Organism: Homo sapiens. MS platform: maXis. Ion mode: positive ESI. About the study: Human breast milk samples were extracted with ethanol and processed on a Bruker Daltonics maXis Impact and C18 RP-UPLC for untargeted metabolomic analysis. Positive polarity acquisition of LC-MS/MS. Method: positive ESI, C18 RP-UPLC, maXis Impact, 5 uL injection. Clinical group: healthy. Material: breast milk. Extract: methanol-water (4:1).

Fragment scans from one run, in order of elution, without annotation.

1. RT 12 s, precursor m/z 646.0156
132.982,5
290.887,7
344.407,5
424.444,7
436.878,6
440.870,7
460.972,5
472.816,7
602.054,7
622.027,11
644.010,100
646.015,7

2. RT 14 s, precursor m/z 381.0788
185.030,3
186.055,2
203.051,2
263.050,1
345.096,2
381.078,100

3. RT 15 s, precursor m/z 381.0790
130.053,5
138.051,2
203.049,2
381.078,100

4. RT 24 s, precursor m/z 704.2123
145.049,5
163.060,12
272.064,2
325.112,5
353.091,5
362.096,30
363.099,3
365.105,100
366.109,7

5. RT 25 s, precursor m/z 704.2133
145.050,5
163.060,13
272.065,2
325.114,5
353.091,5
362.096,32
363.100,3
365.105,100
366.109,6

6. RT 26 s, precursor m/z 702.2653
127.039,6
145.049,16
163.060,56
164.062,2
263.058,4
272.065,10
281.071,8
321.048,3
325.112,25
326.116,3
343.125,6
344.087,3
353.089,20
362.096,100
363.098,7
365.106,15

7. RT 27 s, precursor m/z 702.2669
91.040,3
127.038,2
145.049,15
163.060,56
164.063,3
191.039,2
263.060,4
272.066,6
281.070,5
325.112,24
326.117,2
343.125,6
344.086,4
353.092,15
362.097,100
363.098,10
365.105,12

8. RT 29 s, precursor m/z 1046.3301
163.059,6
325.113,7
326.111,2
343.122,3
360.152,3
362.096,100
363.099,13
365.104,15
366.132,3
533.154,39
533.656,22
534.159,5
534.655,2

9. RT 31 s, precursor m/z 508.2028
85.028,5
120.080,100
121.084,14
131.050,6
145.048,2
149.062,7
166.086,71
167.089,4
191.040,3
204.087,2
365.102,14

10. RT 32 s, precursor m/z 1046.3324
163.061,6
325.111,9
343.121,4
360.149,3
362.096,100
363.099,12
365.105,19
366.140,4
533.155,50
533.656,16
534.157,10

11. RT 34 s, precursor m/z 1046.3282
163.057,5
325.113,8
343.125,7
362.096,100
363.102,6
365.103,20
366.141,2
533.158,35
533.659,18
534.155,3

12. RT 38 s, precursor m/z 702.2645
85.027,3
97.030,5
115.040,4
127.038,9
145.050,24
146.054,2
163.059,52
164.062,3
191.043,2
204.089,3
263.057,3
272.063,13
281.068,10
325.113,14
326.111,2
343.119,6
344.129,2
353.089,17
362.096,100
363.102,5
365.105,36
533.149,2

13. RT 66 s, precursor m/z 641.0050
280.978,19
308.939,19
311.183,25
392.984,20
431.091,20
441.926,28
505.879,22
518.003,19
527.948,19
602.024,100
622.053,42
623.036,23

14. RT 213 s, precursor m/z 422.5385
98.974,19
131.001,37
136.992,23
141.006,22
149.014,19
167.024,100
177.981,21
205.005,20
208.968,20
240.134,20
243.022,23
244.924,20
247.930,18
260.989,23
282.981,30
284.851,18
297.987,18
310.920,22
330.955,19
331.954,29
332.929,20
338.046,18
346.153,19
391.982,22
394.801,17
413.969,17
420.710,20

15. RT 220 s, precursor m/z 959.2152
130.097,5
183.148,53
189.083,5
211.139,11
233.080,4
241.132,5
275.122,4
286.177,100
287.179,16
288.178,7
365.702,5
385.242,11
429.193,5
433.160,5
434.738,4
471.718,5
558.524,4
562.438,4
567.415,7
680.796,5
687.964,4
785.446,4
792.812,4
825.520,6
852.143,5
858.430,6
858.648,9
940.481,5

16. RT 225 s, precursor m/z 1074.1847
140.971,7
171.076,7
183.151,27
189.121,12
197.129,7
211.143,35
212.157,11
217.079,8
284.159,7
286.173,100
287.182,16
644.009,7
667.276,7
673.312,7
769.330,8
797.351,9
803.494,8
839.338,7
860.313,7
862.705,7
885.130,7
896.361,9
896.400,9
939.769,7
945.778,8
946.449,8
978.101,7
979.454,10

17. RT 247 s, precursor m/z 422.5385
108.954,39
131.004,55
149.008,100
167.023,39
170.964,31
183.013,33
223.033,29
225.042,29
236.998,36
237.020,31
241.010,32
255.952,32
272.932,31
277.104,41
288.022,32
291.000,32
292.939,53
293.979,30
298.995,38
316.941,30
317.987,34
322.986,44
328.994,48
334.924,29
339.230,39
393.966,58
394.967,31
413.989,30

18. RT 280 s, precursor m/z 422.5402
86.976,47
125.997,35
130.997,42
145.020,40
147.051,43
149.012,48
150.004,35
152.985,38
155.019,46
164.026,36
167.023,100
183.098,38
216.961,57
251.969,38
286.069,38
294.937,40
295.917,48
303.047,35
303.981,40
311.202,37
316.032,38
327.088,36
329.946,36
351.902,50
365.106,40
370.312,41
374.970,36
378.855,35

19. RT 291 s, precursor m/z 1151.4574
169.097,44
183.150,70
211.144,78
217.133,63
226.118,100
245.127,52
268.165,43
318.139,35
324.227,47
340.164,38
367.230,62
410.238,88
453.246,62
465.213,51
473.241,75
515.772,30
550.301,38
566.332,63
578.296,29
584.305,67
584.811,42
677.394,38
682.363,29
738.914,35
776.467,55
788.438,42
889.548,50
942.499,46

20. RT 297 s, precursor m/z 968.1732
115.085,18
169.133,24
183.149,61
197.127,16
198.121,28
200.139,15
211.142,37
226.117,100
227.115,20
245.128,18
268.165,18
282.181,24
323.167,41
339.205,17
340.161,18
367.230,17
410.242,21
436.254,28
453.240,16
470.245,24
473.245,19
507.223,18
511.284,16
533.314,17
578.291,18
598.309,16
624.370,24
629.311,17

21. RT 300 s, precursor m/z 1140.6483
86.098,13
115.085,13
120.080,14
129.103,13
159.093,13
183.147,31
198.122,13
211.143,42
226.118,100
226.152,13
227.123,14
245.131,16
261.120,13
268.166,20
309.158,13
323.169,24
324.227,16
340.160,12
367.236,20
410.235,23
436.254,32
453.248,16
454.255,13
566.325,15
598.303,26
716.347,13
776.460,13
1059.627,14

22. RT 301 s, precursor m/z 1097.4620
136.075,13
169.135,15
183.147,36
198.125,19
211.145,53
226.119,100
227.120,22
245.130,13
268.171,13
309.154,13
323.170,29
327.168,17
339.200,13
354.178,23
410.234,11
426.241,11
436.255,36
437.258,11
453.243,17
470.261,16
507.225,14
511.285,16
598.298,14
624.370,14
640.375,14
640.878,13
862.483,13
1059.625,15

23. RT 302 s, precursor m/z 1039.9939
115.087,10
120.080,10
136.075,13
169.133,19
183.148,39
198.123,24
211.143,47
217.130,14
226.118,100
226.152,13
227.117,13
233.127,10
245.127,14
268.167,18
282.179,13
323.170,16
324.229,10
327.165,10
340.163,16
354.178,18
367.236,12
410.240,15
436.258,29
473.237,12
511.290,15
566.326,11
572.321,11
624.376,14

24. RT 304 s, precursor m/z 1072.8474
110.072,16
183.148,50
197.129,16
198.124,19
211.143,44
226.117,100
226.153,18
309.154,14
323.172,30
327.165,23
339.201,13
354.177,23
436.254,36
437.257,14
453.245,14
470.243,18
507.226,17
511.289,18
598.302,16
624.372,18
631.371,15
640.381,26
640.883,19
697.369,16
753.441,16
862.478,16
955.793,19
1059.620,15

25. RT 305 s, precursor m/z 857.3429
110.074,13
129.101,16
183.148,57
197.130,19
198.126,25
211.145,46
217.132,24
226.118,100
226.154,16
233.128,16
245.129,23
252.106,15
282.180,14
309.152,14
323.170,29
327.169,14
339.203,15
354.175,33
388.161,15
436.254,21
444.236,14
448.224,20
507.223,18
624.374,17
640.375,28
640.884,16
753.441,16
777.432,16

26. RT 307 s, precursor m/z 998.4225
169.135,18
183.148,58
197.128,26
198.124,30
211.143,69
217.134,15
226.120,100
226.153,16
227.112,16
233.129,18
261.116,16
268.165,15
282.177,17
305.164,16
323.172,23
327.165,15
340.161,32
354.176,21
410.238,18
436.245,27
453.246,24
470.242,20
473.245,20
511.288,21
598.304,20
663.411,20
776.462,20
812.439,16

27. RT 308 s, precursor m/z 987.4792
101.071,13
129.103,13
169.134,21
183.149,46
198.122,20
211.143,50
217.134,14
226.118,100
226.154,14
227.123,14
252.108,13
323.172,41
325.184,12
325.227,12
327.166,13
339.200,16
354.177,29
436.254,25
453.246,16
511.287,22
533.315,12
598.301,17
624.372,30
640.376,22
640.883,18
697.372,24
753.448,13
862.470,17

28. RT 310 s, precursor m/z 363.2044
133.059,4
183.070,6
198.992,4
200.974,7
201.076,6
219.089,12
220.092,6
228.979,4
237.100,100
238.099,6
245.937,5
246.022,4
247.082,4
250.109,4
255.007,4
255.110,11
256.070,4
346.205,4
361.195,3

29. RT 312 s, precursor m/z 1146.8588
169.131,15
183.150,53
197.133,20
198.125,19
203.121,31
211.144,51
226.120,100
227.123,17
309.156,13
323.169,30
324.174,14
327.170,14
354.174,17
372.142,17
408.259,17
436.254,33
437.214,13
437.249,13
453.247,13
470.239,16
507.230,16
511.282,32
599.301,14
624.368,15
836.522,13
840.437,13
946.533,20
1143.647,16

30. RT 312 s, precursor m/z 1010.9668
115.085,26
169.134,28
183.148,64
198.126,17
211.142,78
226.119,100
226.153,17
240.097,15
268.130,13
323.181,15
327.172,14
340.207,15
354.179,16
355.176,23
408.228,15
410.243,16
436.252,25
437.227,14
473.236,16
507.228,15
533.312,18
572.328,17
624.378,26
625.373,15
697.366,18
776.460,17
862.474,22
890.080,14

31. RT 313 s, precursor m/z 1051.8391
155.121,14
169.136,20
183.149,42
197.126,18
198.124,16
203.122,43
211.144,35
226.118,100
226.152,20
227.120,20
261.120,14
309.156,13
323.170,38
325.185,13
327.166,14
328.167,13
339.204,20
354.174,20
436.256,25
438.308,15
453.256,13
473.234,15
507.221,16
511.283,27
533.308,16
697.384,20
698.383,18
890.545,16

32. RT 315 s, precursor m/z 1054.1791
155.121,15
160.101,13
169.130,34
183.150,23
197.128,26
203.119,16
211.143,59
217.135,15
226.118,100
239.111,14
242.145,20
252.105,19
257.126,16
260.104,17
309.156,17
323.177,25
339.201,15
354.184,16
355.176,13
396.226,13
410.245,21
436.254,21
443.223,14
507.219,20
569.315,16
598.301,22
697.376,17
740.438,14

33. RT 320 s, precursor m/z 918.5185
120.081,18
183.148,54
193.101,12
211.142,30
217.132,13
226.118,100
227.117,30
245.128,19
260.109,24
268.167,16
280.167,16
309.155,25
323.171,32
339.200,12
340.158,16
344.200,16
354.183,19
387.203,16
435.230,14
436.252,21
438.259,14
452.289,23
453.251,14
457.208,13
500.284,14
533.312,15
598.313,16
753.438,14

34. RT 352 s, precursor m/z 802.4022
132.043,5
149.012,5
191.997,5
199.106,6
220.034,27
220.914,6
235.119,7
247.169,5
276.896,5
286.075,6
337.273,100
338.279,18
350.138,6
420.021,7
430.115,8
437.191,10
442.500,5
461.536,5
461.946,5
484.574,5
556.303,10
587.337,5
622.033,6
644.961,5
658.865,5
693.380,5
698.045,6
706.999,5

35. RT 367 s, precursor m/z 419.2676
211.101,15
212.105,4
229.110,19
247.121,74
248.124,4
265.132,100
266.135,15
283.141,13
401.256,3
419.270,4

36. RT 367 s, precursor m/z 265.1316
155.039,2
164.988,2
165.005,2
168.056,2
173.138,2
185.126,2
196.066,3
211.102,8
211.930,2
229.111,13
230.110,3
247.123,52
247.300,2
248.126,11
256.031,2
265.132,100

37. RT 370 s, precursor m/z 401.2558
133.974,7
134.020,6
137.023,8
149.016,7
151.976,5
186.020,8
186.962,9
199.013,5
202.104,6
211.098,11
217.066,7
229.112,33
229.923,6
237.105,6
244.972,7
247.120,65
248.121,23
250.153,7
251.128,7
265.134,100
266.134,15
268.916,6
280.178,8
283.140,22
283.172,7
297.305,6
311.089,5
339.078,7

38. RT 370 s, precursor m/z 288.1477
146.999,4
147.054,4
149.010,4
151.134,3
169.017,4
169.106,4
183.999,3
191.031,3
207.091,4
211.094,12
212.109,6
217.048,3
228.978,3
229.109,10
247.059,4
247.090,6
247.120,43
247.242,4
248.121,6
249.165,4
250.155,3
265.100,3
265.132,100
266.130,8
271.255,3
283.140,5
286.103,3

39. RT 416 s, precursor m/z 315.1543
116.985,2
127.037,2
143.000,3
149.022,3
149.059,6
153.040,2
156.978,2
163.119,2
167.022,3
179.047,3
192.113,3
221.082,2
239.132,11
253.098,2
255.098,3
257.141,20
269.083,2
271.098,6
275.150,100
276.153,5
277.200,3
279.249,2
291.123,4
293.165,36
294.166,4
311.175,6

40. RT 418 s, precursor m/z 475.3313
239.130,12
240.132,2
257.141,22
271.100,2
275.152,100
276.160,12
293.164,35
294.165,5
295.166,2
309.126,3
311.172,3
439.305,3
457.327,3

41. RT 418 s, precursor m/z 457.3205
239.133,19
257.142,19
258.149,3
275.153,100
276.157,14
277.153,2
277.182,4
293.162,49
294.169,3
311.173,10

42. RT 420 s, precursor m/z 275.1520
69.003,2
96.998,2
120.032,2
123.043,2
129.067,2
139.048,3
157.020,2
165.006,2
165.065,2
166.976,2
167.020,2
168.856,2
173.046,4
210.099,2
217.056,3
218.153,2
235.170,2
239.131,26
240.139,3
255.878,2
257.140,25
258.148,8
275.152,100

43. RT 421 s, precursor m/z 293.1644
91.056,4
122.094,5
137.095,4
140.915,4
144.992,6
147.083,5
159.136,4
173.129,5
183.114,5
190.963,5
232.870,4
239.133,29
240.137,8
244.131,4
250.101,4
254.152,5
257.141,33
258.150,8
275.070,4
275.152,100
276.156,21
276.201,5
277.188,4

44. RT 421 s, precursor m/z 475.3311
173.046,3
179.027,4
194.074,4
201.004,3
239.135,14
257.146,11
262.833,3
275.153,100
276.160,7
277.153,4
288.774,3
291.124,5
293.162,48
297.056,3
307.105,3
311.183,4
315.067,5
318.974,4
320.986,3
334.837,3
341.249,3
375.144,5
431.276,3
439.171,3
439.323,3
457.318,3

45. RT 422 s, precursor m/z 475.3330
206.950,6
223.073,6
238.037,5
239.133,19
257.142,39
258.145,5
275.153,100
276.158,6
276.218,5
293.165,75
293.233,6
294.169,14
309.129,7
312.176,9
321.133,4
339.218,5
353.185,5
377.023,4
393.001,4
426.090,4
439.501,5

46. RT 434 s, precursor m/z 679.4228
267.164,10
279.104,3
285.173,17
285.236,3
303.183,100
304.187,20
321.189,17
322.204,5
325.242,6
339.207,3
341.200,18
341.706,4
342.203,8
359.211,48
360.211,5
375.247,42
376.251,14
377.177,8
377.215,7
395.182,7
413.185,3
551.388,7
552.408,4
569.411,23
587.419,6
588.432,4
622.030,4
677.400,6

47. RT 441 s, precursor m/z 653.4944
140.025,4
230.134,3
231.085,3
311.207,3
315.161,3
318.154,4
325.235,100
326.164,3
326.238,25
327.153,4
333.186,3
335.194,3
335.737,3
337.101,5
346.955,3
349.279,3
351.250,89
352.258,21
353.249,4
371.974,3
391.007,3
394.155,3
469.153,4
487.872,3
528.000,3
559.417,3
623.021,3
624.812,3

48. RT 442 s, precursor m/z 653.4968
182.992,8
238.059,7
271.944,6
289.189,9
303.177,7
315.164,10
321.242,9
322.179,8
325.236,100
326.240,13
327.160,9
332.916,6
333.171,7
337.112,10
338.106,6
338.304,6
349.278,8
351.073,7
351.250,66
351.289,17
352.250,9
363.200,7
367.430,6
372.195,6
431.117,6
555.130,6
559.264,6
622.018,12

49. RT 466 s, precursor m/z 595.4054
201.063,2
261.115,2
265.325,2
297.125,2
313.271,6
314.272,3
317.178,55
318.184,13
319.152,3
333.124,2
335.148,2
335.190,100
336.195,21
339.191,3
339.291,2
341.180,2
353.196,2

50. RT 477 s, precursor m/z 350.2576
97.066,9
112.032,21
129.071,8
131.084,8
137.134,9
149.013,11
150.017,8
167.020,24
175.155,9
177.041,6
185.044,7
195.071,7
205.070,7
209.044,7
209.078,7
215.138,6
239.240,12
256.095,7
257.247,16
273.113,7
295.194,27
296.198,7
307.141,7
313.204,46
313.276,25
331.215,100
332.216,24
333.211,12

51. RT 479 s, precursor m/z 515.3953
85.103,8
112.027,20
121.036,15
127.003,7
149.011,7
167.023,36
223.049,84
223.162,9
231.143,67
239.238,8
240.150,8
295.196,20
313.208,28
314.200,9
314.276,13
331.216,100
332.120,7
332.216,16
337.992,8
349.225,16
350.226,13
350.259,32
350.756,18
351.260,8
367.234,12
387.236,28
388.250,9
405.253,28
